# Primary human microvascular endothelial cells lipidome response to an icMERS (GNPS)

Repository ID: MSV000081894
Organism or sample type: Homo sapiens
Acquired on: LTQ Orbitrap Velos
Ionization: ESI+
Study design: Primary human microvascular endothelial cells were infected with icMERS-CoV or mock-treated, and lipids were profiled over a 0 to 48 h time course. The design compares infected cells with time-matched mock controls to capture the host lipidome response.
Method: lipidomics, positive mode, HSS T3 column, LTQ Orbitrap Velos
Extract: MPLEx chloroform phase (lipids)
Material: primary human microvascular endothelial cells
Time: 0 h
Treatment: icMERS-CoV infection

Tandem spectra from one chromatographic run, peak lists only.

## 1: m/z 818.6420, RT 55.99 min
184.0558|97
552.4330|7
632.7685|4
633.6560|39
677.5981|100
678.2327|3
758.7080|4
759.6348|14
760.6727|11

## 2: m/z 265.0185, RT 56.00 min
248.9883|6
249.9874|1
265.0192|100

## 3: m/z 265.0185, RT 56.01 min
121.1626|8
135.1399|13
153.1856|16
163.1942|27
169.0861|8
177.1053|4
181.2145|6
191.2152|9
207.1683|9
247.3050|100
248.1772|8
249.1221|10
255.0917|6

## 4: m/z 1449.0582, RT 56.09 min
361.2444|9
362.2126|4
364.2220|31
365.2517|10
583.5128|10
584.5698|8
706.5547|3
707.6113|4
724.4993|100
725.5320|82
946.7817|13
947.7803|25

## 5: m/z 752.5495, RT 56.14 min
361.2904|14
362.2800|25
363.3127|16
364.2868|57
365.2811|77
366.2762|39
368.3766|4
369.3965|3
387.2903|16
388.3134|31
389.3414|26
390.3171|63
391.2851|100
392.2785|59
610.6167|4
611.5447|40
734.5933|74
735.5723|6

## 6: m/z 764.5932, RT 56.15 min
124.9995|11
127.0038|4
184.0731|100
185.0766|42
186.0773|42
187.0808|10

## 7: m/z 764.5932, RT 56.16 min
184.0498|100
185.0621|54
186.0465|58
187.0457|14

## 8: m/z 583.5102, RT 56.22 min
201.1817|5
203.1105|9
267.2495|5
269.2913|21
271.2461|5
277.2106|6
279.2568|100
285.1330|16
287.2071|7
305.2165|5
369.3692|6
425.4176|7
471.2958|5
491.4613|24
509.5711|10
527.3555|77
565.5013|37
566.5085|5

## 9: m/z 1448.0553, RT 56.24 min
361.2651|8
364.2709|22
583.5374|10
706.5833|5
724.5595|100
946.8159|22

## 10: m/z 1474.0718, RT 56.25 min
364.3390|29
706.6830|36
714.8013|21
720.7612|12
724.6027|27
730.7414|12
738.8795|14
744.7952|17
750.6440|100
760.8043|16
767.5645|11
768.7490|52
810.7018|13
834.6978|11
870.8024|13
971.5577|11
972.8884|62
1415.1564|10

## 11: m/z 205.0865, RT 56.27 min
121.1352|7
135.0560|7
149.0258|100
164.1055|11
193.2097|3
195.1289|35
196.0694|9
197.1010|4

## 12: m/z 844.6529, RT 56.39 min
184.0490|18
658.6746|4
659.6107|100
703.7337|5
784.5330|4
785.6088|5
786.6194|19

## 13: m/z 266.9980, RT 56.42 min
266.0193|11
266.2379|1
266.2548|1
266.2838|100
267.0161|10
267.2106|1
267.2870|21

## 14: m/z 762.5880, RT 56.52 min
184.0739|100
185.0745|27
186.0850|11

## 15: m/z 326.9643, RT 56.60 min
311.9404|1
326.9650|100

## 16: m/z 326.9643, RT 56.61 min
251.1471|100
283.3511|24

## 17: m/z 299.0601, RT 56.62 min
111.0522|7
128.1640|9
135.0287|20
155.1558|10
173.2177|20
178.2019|12
192.2105|8
198.8535|11
210.0905|10
221.2654|11
239.1830|15
271.2766|10
281.2375|100
283.1380|45

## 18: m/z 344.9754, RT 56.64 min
109.1049|36
149.1345|100
172.9957|28
221.1602|14
313.3079|19
327.4037|61

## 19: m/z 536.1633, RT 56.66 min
147.0653|15
149.0445|48
167.0550|6
221.0838|14
223.0631|10
239.0946|4
281.0504|100
299.0610|70
326.9650|12
341.0169|16
344.9755|16
359.0275|11
415.0356|53

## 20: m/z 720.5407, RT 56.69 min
124.9996|3
184.0730|100
185.0767|14
186.0774|6
280.2988|3
579.5248|11

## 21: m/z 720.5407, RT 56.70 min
184.0913|6
577.6447|10
578.8259|22
579.5624|100

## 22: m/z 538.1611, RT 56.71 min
147.0652|27
149.0445|86
151.0412|26
221.0840|13
223.0649|14
281.0504|95
282.0507|48
283.0478|100
299.0609|70
300.0612|30
301.0581|82
328.9621|18
343.0150|20
346.9735|25
361.0240|17
415.0355|12
416.0365|15
417.0342|96

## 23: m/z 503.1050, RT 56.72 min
110.0601|4
147.0653|34
149.0445|100
167.0545|11
221.0833|29
236.1997|11
239.0945|9
264.2679|82
265.2712|20
281.0505|92
299.0612|69
326.9654|34
341.0173|24
344.9759|42
359.0283|16
376.3203|18
415.0360|55

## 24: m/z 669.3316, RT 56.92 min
277.3002|11
295.3204|70
339.9698|22
650.5717|5
652.2460|100

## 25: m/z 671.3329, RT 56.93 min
277.3215|4
295.2532|44
296.2834|23
297.3626|25
340.0878|7
341.1105|4
342.0621|15
652.8740|5
653.7081|33
654.4208|100

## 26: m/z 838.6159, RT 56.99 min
184.0805|100
185.0547|23
186.0529|8
653.6256|50

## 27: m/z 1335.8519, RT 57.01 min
309.3230|100
335.3602|18
337.3312|79
445.4558|14
698.7152|17
766.8916|18
782.8536|16
787.6896|22
811.8510|16
813.6904|21
970.7885|16
1012.7837|35
1114.9670|21
1115.8846|23
1134.0675|17
1174.8215|16
1301.9672|26
1319.1586|55

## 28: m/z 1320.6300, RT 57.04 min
409.2005|16
611.6550|15
612.6986|15
629.8254|33
630.7806|22
783.1648|17
792.7208|35
810.8091|49
811.6546|28
834.1801|18
923.7349|11
953.8895|27
954.9986|78
956.0982|15
1115.8180|68
1117.1251|35
1117.9065|100
1159.2843|26

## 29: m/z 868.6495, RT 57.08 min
184.0728|100
218.0907|5
246.0878|11
309.2787|6
347.6952|4
363.7941|5
380.4078|5
566.0952|5
591.6691|4
612.8968|5
683.5934|27
773.3533|5

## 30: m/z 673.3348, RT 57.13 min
295.2466|10
296.2713|20
297.2575|27
298.3266|4
299.3571|4
342.0614|7
512.4592|5
654.9241|12
656.1483|100

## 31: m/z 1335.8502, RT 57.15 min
628.6667|42
646.5863|34
766.4600|20
786.4987|21
787.8270|19
790.8649|23
794.7158|23
796.6798|69
798.6713|18
810.7289|20
812.7250|63
849.8362|31
969.4438|36
1020.7756|35
1114.8589|80
1132.8230|100
1229.4626|21
1317.9142|90

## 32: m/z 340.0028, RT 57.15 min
91.0081|6
104.0160|5
105.0238|5
107.0536|2
121.0188|5
124.0224|3
130.9911|74
196.9828|14
216.9890|3
218.9847|8
230.0208|6
263.0110|3
276.0422|65
340.0041|100

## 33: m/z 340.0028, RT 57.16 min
104.0385|18
124.0881|7
131.0718|8
197.0511|9
219.0822|18
263.0895|24
265.2664|10
266.3352|7
276.0328|100
280.3325|3
283.0951|3
284.3521|3
321.3082|8
322.3984|17

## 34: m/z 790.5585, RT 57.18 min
120.9656|4
164.0079|9
184.0729|100
185.0765|38
186.0771|38
187.0811|7
627.5330|5
649.5153|24
747.4921|5

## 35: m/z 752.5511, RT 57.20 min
363.3732|6
364.3288|20
365.3287|23
366.2844|12
387.3341|4
388.3507|9
389.3611|8
390.3215|19
391.3052|8
392.3280|9
393.3350|4
611.6006|100
734.6315|16

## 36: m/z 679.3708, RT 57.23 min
305.2807|11
322.0264|79
323.3074|57
567.3748|4
623.3344|24
660.5786|6
661.7027|25
662.3883|100

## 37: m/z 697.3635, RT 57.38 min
283.2788|24
323.3047|54
339.2180|11
340.0628|13
395.2357|7
550.7920|6
572.9334|8
573.6743|21
599.5963|15
640.4747|8
641.5102|19
651.6296|9
660.6656|7
662.0823|10
662.7317|12
678.7280|27
679.7938|100
680.4621|72

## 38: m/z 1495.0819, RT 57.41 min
603.6527|12
719.7144|15
720.6803|93
721.6852|100
734.6826|28
735.7165|31
750.6807|9
751.6156|11
760.7657|10
761.7692|13
774.7339|79
775.7006|70
788.7718|21
789.6588|18
957.9358|10
958.8772|12
1435.5669|9
1436.2770|11

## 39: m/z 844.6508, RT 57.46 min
184.0730|100
281.2469|57
283.2604|3
309.2778|60
659.5945|17
703.5641|5

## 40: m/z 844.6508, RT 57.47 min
184.0620|4
281.2628|10
309.3091|15
658.8267|5
659.6634|100
703.6389|21
785.6683|4
786.6851|8

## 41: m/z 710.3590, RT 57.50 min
199.1804|16
267.3067|37
283.2578|96
297.3151|93
452.0880|11
647.6381|11
651.7745|11
652.6763|13
653.5161|46
654.5723|78
664.7374|13
666.5452|17
667.6007|14
674.7232|13
678.6026|15
691.7853|20
692.7213|100
693.6715|31

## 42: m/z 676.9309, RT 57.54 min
184.1639|17
185.1999|6
283.2749|6
364.3426|35
369.4115|7
392.3468|5
535.5629|11
537.1816|11
565.4993|10
593.4528|15
617.3829|6
620.2399|7
621.4954|100
640.6559|13
641.6661|12
658.7574|76
659.6710|36
660.3870|15

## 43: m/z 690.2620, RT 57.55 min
184.1512|24
227.1815|8
304.1124|7
352.3991|5
365.3580|9
377.2967|10
405.4949|10
433.4371|6
549.5969|100
568.4771|5
578.4579|5
627.6663|4
633.4539|39
634.4954|49
654.7936|7
671.7837|20
672.7447|47
673.5609|18

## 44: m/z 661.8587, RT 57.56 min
203.8122|6
328.8792|6
354.2751|5
503.6145|7
549.3124|43
550.3156|21
574.5539|6
584.9449|6
605.3741|100
606.3774|38

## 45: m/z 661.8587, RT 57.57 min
549.4425|12
550.4275|5
605.4606|100
606.4719|42
625.7454|3
643.6718|20
644.6735|9

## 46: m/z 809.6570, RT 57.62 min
184.0640|100
625.6005|3
626.6184|4
749.6205|18
750.6151|27
751.7132|4
791.7248|14

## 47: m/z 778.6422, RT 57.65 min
95.0854|4
124.9991|3
184.0729|100
185.0765|35
186.0773|36
187.0809|7
387.2870|12
388.2915|21
389.2953|14
390.2755|4
391.2776|3
637.5564|4

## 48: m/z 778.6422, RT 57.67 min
184.0442|7
185.0544|4
186.0704|4
364.3406|4
365.2939|5
387.3162|8
388.3369|13
389.3598|11
390.3508|34
391.3227|48
392.3106|27
403.3918|7
418.3500|3
421.4379|12
439.4135|6
637.6079|100
760.6246|19

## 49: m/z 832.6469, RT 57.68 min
184.0701|19
269.2350|8
309.3374|11
647.8236|16
649.6154|15
691.6482|29
709.6008|4
734.6614|5
772.6505|6
773.6316|100
774.6609|20
789.6285|13
814.7455|7
815.7367|3

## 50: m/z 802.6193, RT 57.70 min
184.0892|100
185.0684|21
186.0632|6
390.3244|16
413.3635|6
416.3537|4
442.3801|5
784.8188|7

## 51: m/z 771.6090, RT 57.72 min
184.0313|100
185.0429|21
186.0446|7
629.6060|4
630.5942|3
631.5681|25
729.4730|10

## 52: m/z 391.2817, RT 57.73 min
71.0919|15
113.1096|31
149.0481|100
167.0391|17
260.9976|16
279.1776|87
292.3654|5
293.3145|12
373.4063|10

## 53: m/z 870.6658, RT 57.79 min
95.0851|5
124.9996|6
184.0730|100
307.2625|19
309.2779|35
311.2945|4

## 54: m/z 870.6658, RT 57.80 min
184.0286|19
307.2538|37
308.1797|4
309.3295|57
490.5074|4
683.6519|4
684.7825|6
685.6980|100
729.6879|95
811.6572|12
812.7396|58
852.7188|10
853.6799|5

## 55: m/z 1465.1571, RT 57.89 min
720.5975|92
721.5333|7
734.6043|14
746.6022|100
747.6285|3
760.6208|16
903.6580|8
929.6404|8
1407.1245|6

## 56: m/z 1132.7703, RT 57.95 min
309.3180|5
628.6469|69
646.6268|12
720.7009|10
721.7421|9
790.8427|7
808.6935|7
952.8434|13
969.1995|3
970.6683|19
1114.8163|100

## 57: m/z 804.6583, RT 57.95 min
95.0852|4
124.9995|7
184.0729|100
185.0765|28
186.0772|26
187.0807|6

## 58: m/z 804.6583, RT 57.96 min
184.0500|19
185.1293|5
186.1071|5
390.3443|14
391.3604|16
392.2479|7
415.3891|7
416.3184|5
443.3488|9
444.3672|10
605.5884|6
619.5933|100
663.5872|82
745.6732|11
746.6438|53
761.5828|5
786.6852|20
787.7285|11

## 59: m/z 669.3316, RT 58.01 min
295.2740|71
339.9680|23
613.5231|7
650.4016|5
652.1254|100

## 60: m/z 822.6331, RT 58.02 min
184.0880|100
185.0254|4
639.6241|6
681.6374|20
763.6298|35

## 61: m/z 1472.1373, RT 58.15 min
559.4758|31
629.6282|61
630.5446|88
637.8995|38
726.7169|20
762.7505|38
765.8353|21
771.7690|100
794.6125|24
800.8220|32
936.7583|35
1210.4247|21
1408.9550|21
1437.9072|39
1440.9418|35
1453.7224|21
1454.5333|54
1456.3816|56

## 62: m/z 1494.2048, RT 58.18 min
720.6532|8
746.7297|67
747.6945|100
748.6510|54
760.6969|9
761.6830|15
762.6536|9
774.7451|6
929.8805|4
930.7682|8
931.7434|6
1435.1694|6

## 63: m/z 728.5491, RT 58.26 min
339.3737|9
363.3712|15
364.3969|94
365.3347|100
366.3000|45
390.2972|51
587.6028|55
710.6687|40

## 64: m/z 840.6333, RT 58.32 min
184.0670|69
185.0588|16
186.0797|6
655.6465|100

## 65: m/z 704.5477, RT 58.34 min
184.0729|65
185.0762|4
227.2000|91
255.2313|32
283.2625|36
311.2934|100
313.2731|23
314.2763|36
315.2791|19
339.2882|33
340.2917|52
341.2947|35
364.2570|4
365.2630|7
391.2788|6
563.5377|10
648.4312|4
704.5471|6

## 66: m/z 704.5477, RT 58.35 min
184.1160|8
227.2561|13
311.3456|20
313.3495|9
314.3431|12
315.3201|7
339.3484|15
340.3546|24
341.3732|15
364.3463|72
365.3327|98
366.3187|53
390.3692|43
391.3600|74
392.3326|50
563.6142|100
685.7437|11
686.6694|54

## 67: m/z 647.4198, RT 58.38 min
423.1714|4
479.2322|28
535.2841|53
535.3519|32
591.3552|100
647.4207|88

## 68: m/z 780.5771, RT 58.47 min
390.3503|86
391.2981|100
392.2665|42
393.2285|5
394.4104|5
639.5811|79
761.6601|6
762.6425|27

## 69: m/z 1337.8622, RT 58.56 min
398.3324|6
566.7006|9
630.7796|16
648.9143|26
770.8077|64
772.8135|100
773.7092|12
786.7140|7
797.1202|9
800.7590|12
813.8356|7
971.7355|15
972.9058|6
1116.9534|7
1135.1442|10
1175.9646|13
1319.7845|29
1320.6412|7

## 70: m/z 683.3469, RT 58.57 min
291.2594|14
309.2765|83
339.9725|26
537.5711|4
627.4806|7
663.9205|3
664.9999|7
666.2079|100

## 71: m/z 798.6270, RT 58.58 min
184.0979|100
185.0405|19
186.0726|4
657.6417|8
675.6315|3
755.6102|33

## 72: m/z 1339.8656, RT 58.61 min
568.6174|3
592.5388|3
631.5110|4
770.7972|5
772.6500|100
773.7188|4
774.9222|4
788.6796|19
974.8253|4
1111.6823|4
1118.6410|11
1321.9027|14

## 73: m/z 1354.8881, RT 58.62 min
568.6714|7
772.6929|60
787.7378|4
788.6824|100
789.7614|14
790.7206|4

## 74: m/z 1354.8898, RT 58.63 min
566.6224|12
567.6677|7
746.6937|10
747.7065|5
770.5464|4
771.7144|3
786.7430|14
787.7170|15
788.7704|100
789.7573|58
1336.8008|5
